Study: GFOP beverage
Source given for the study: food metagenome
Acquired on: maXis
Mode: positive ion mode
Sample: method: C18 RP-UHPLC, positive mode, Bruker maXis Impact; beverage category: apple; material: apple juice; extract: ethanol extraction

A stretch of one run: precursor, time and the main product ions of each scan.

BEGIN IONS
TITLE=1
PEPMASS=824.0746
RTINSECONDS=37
203.0524 100
204.0564 10
205.0684 8
644.0124 39
645.0129 6
END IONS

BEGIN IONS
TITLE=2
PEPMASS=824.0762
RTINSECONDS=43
203.0522 100
204.0546 7
205.0664 11
622.0303 3
644.0081 43
645.0102 6
END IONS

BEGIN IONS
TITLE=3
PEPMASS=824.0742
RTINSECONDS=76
203.0528 100
204.0541 9
205.0696 8
622.0316 4
644.0107 47
645.0141 11
END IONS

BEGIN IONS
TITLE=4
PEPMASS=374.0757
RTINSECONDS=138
117.0328 9
124.9888 6
135.0442 26
136.0510 6
142.9997 8
145.0275 23
163.0378 100
164.0406 10
179.0264 6
185.0203 5
197.0401 6
215.0507 7
237.0044 7
255.0163 8
273.0273 27
351.0402 6
352.0378 6
END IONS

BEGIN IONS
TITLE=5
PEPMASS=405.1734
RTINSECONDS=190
147.0436 18
148.0436 6
257.0360 5
405.1733 100
END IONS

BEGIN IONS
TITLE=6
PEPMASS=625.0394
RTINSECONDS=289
477.9889 4
540.0057 11
558.0157 4
622.0286 100
623.0314 18
END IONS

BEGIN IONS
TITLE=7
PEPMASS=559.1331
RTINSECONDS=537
225.0480 4
287.0050 5
301.0662 4
357.0684 6
559.1322 100
END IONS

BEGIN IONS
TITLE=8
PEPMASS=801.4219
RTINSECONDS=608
146.9800 4
184.0732 74
264.2729 3
383.3203 4
495.4413 5
496.4481 3
517.4265 4
621.5009 3
633.5079 100
634.5126 37
635.5132 10
659.5225 10
END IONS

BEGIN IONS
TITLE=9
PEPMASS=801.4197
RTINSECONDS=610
146.9830 3
184.0728 67
185.0737 4
355.2869 3
377.2665 4
383.3175 4
495.4340 3
496.4514 4
517.4279 3
633.5066 100
634.5121 37
635.5032 7
659.5246 13
659.5964 6
660.5315 6
END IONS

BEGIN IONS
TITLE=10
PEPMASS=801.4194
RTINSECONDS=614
184.0744 46
185.0797 4
355.2832 5
377.2629 4
405.2995 3
495.4425 8
517.4186 3
633.5069 100
634.5130 40
635.5136 11
659.5228 14
659.5924 3
660.5254 7
END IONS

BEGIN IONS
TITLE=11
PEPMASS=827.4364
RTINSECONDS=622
184.0739 13
305.9824 6
355.2848 4
521.4533 3
659.5240 100
660.5249 50
661.5268 6
END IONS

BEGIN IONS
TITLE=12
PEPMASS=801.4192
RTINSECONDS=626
184.0747 36
355.2909 7
377.2663 4
383.3153 4
384.3147 3
523.4734 8
524.4768 3
545.4588 4
620.6335 8
633.5071 100
634.5116 47
635.5133 8
659.5208 20
659.6006 4
660.5267 6
END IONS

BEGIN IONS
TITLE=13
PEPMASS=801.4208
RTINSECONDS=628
184.0744 13
355.2835 5
377.2652 4
383.3147 3
405.2942 4
545.4525 3
620.6290 4
633.5081 100
634.5095 34
635.5122 8
659.5221 10
660.5317 5
END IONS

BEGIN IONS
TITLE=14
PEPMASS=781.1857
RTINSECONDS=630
184.0728 100
223.0688 4
225.0487 3
285.0094 3
286.0092 3
299.0637 7
355.0709 7
356.0714 7
357.0677 12
359.0257 6
360.0296 5
361.0272 5
431.0732 3
601.5175 5
781.1881 98
END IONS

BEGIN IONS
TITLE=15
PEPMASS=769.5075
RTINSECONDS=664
80.9496 12
82.9459 10
184.0734 30
429.2986 8
627.5383 14
628.5365 7
685.5480 5
711.5525 100
712.5593 52
713.5677 14
END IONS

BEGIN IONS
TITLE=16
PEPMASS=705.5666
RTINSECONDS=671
80.9472 6
155.0682 5
184.0729 31
203.0551 5
239.2371 6
355.2878 17
449.3262 8
551.5051 20
573.4893 13
647.5175 9
703.5400 7
705.5624 100
END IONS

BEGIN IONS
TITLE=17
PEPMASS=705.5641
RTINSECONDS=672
155.0694 7
184.0734 47
203.0529 5
239.2371 7
355.2870 9
407.3171 6
449.3198 11
450.3304 6
551.5065 18
552.5010 7
573.4908 11
574.4992 7
647.5249 8
648.5289 5
703.5510 7
705.5619 100
END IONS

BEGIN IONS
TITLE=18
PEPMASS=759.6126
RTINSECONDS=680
184.0729 6
321.2384 17
322.2448 4
439.3812 6
503.3728 8
531.3959 5
587.4708 6
619.5252 14
620.5310 15
645.5505 3
757.5897 13
759.6097 100
END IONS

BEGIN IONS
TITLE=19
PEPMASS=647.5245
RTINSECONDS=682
369.3036 15
383.3174 10
391.2869 6
392.2891 3
397.3321 5
405.2945 3
419.3112 3
509.4532 4
537.4857 14
538.4996 5
559.4740 4
645.5519 8
647.5203 100
END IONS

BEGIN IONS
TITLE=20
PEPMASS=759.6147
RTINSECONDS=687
184.0711 6
293.2065 5
321.2346 5
475.3398 5
673.5369 8
757.5932 27
759.6125 100
END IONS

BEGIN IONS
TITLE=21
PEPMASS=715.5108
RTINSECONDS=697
77.1103 5
369.2976 4
391.2871 6
537.4849 6
559.4683 4
647.5219 100
648.5240 50
649.5253 13
END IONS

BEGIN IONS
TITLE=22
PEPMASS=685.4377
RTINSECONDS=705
685.4343 100
END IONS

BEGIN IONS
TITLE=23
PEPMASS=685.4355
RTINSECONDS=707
685.4359 100
END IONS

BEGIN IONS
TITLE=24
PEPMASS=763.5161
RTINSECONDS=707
101.0708 100
102.0759 6
127.1121 5
627.5314 5
699.5518 15
700.5549 6
760.6096 25
761.6275 53
END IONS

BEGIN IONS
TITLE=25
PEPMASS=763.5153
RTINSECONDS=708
101.0711 100
102.0753 6
632.5925 4
699.5571 10
700.5642 6
759.6122 4
760.6102 18
761.6255 47
END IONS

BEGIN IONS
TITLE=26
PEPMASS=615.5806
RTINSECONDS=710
615.4330 1
615.5802 100
END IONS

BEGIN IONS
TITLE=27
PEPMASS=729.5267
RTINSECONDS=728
181.0839 3
383.3175 4
411.3390 4
433.3331 3
467.4142 3
517.4158 3
661.5382 100
662.5444 38
663.5450 14
END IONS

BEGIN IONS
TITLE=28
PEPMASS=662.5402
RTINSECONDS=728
95.0871 7
127.1139 6
137.1410 3
155.1428 8
239.2391 5
355.2852 8
383.3165 14
384.3195 6
405.2962 14
411.3473 13
433.3282 9
439.3764 12
461.3643 5
467.4098 13
468.4147 5
489.3951 4
495.4395 7
496.4460 9
517.4228 5
523.4722 8
662.5411 100
END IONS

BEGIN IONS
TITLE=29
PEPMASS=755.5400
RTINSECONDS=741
383.3185 4
384.3225 6
437.3608 4
571.4653 5
687.5545 100
688.5561 50
689.5605 15
END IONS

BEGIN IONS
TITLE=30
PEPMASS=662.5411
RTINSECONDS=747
85.1046 3
97.1009 3
109.1036 3
239.2403 5
355.2852 4
383.3192 35
384.3206 9
405.2967 18
406.2989 4
411.3449 4
433.3282 4
551.5009 32
552.5041 10
553.5110 4
573.4892 10
574.4883 4
662.5424 100
END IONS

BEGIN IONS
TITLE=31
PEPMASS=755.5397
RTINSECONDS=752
383.3089 4
405.2900 5
577.5192 6
687.5535 100
688.5579 34
689.5610 12
690.5587 5
END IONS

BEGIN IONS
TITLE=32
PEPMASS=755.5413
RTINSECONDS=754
383.3137 9
405.3062 5
409.3260 6
687.5533 100
688.5547 46
689.5660 12
END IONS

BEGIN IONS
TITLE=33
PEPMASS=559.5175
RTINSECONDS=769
559.3765 5
559.4369 6
559.5200 100
END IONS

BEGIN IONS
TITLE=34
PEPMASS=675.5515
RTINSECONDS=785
158.9651 5
419.3103 8
565.5197 6
587.5462 6
675.5545 100
END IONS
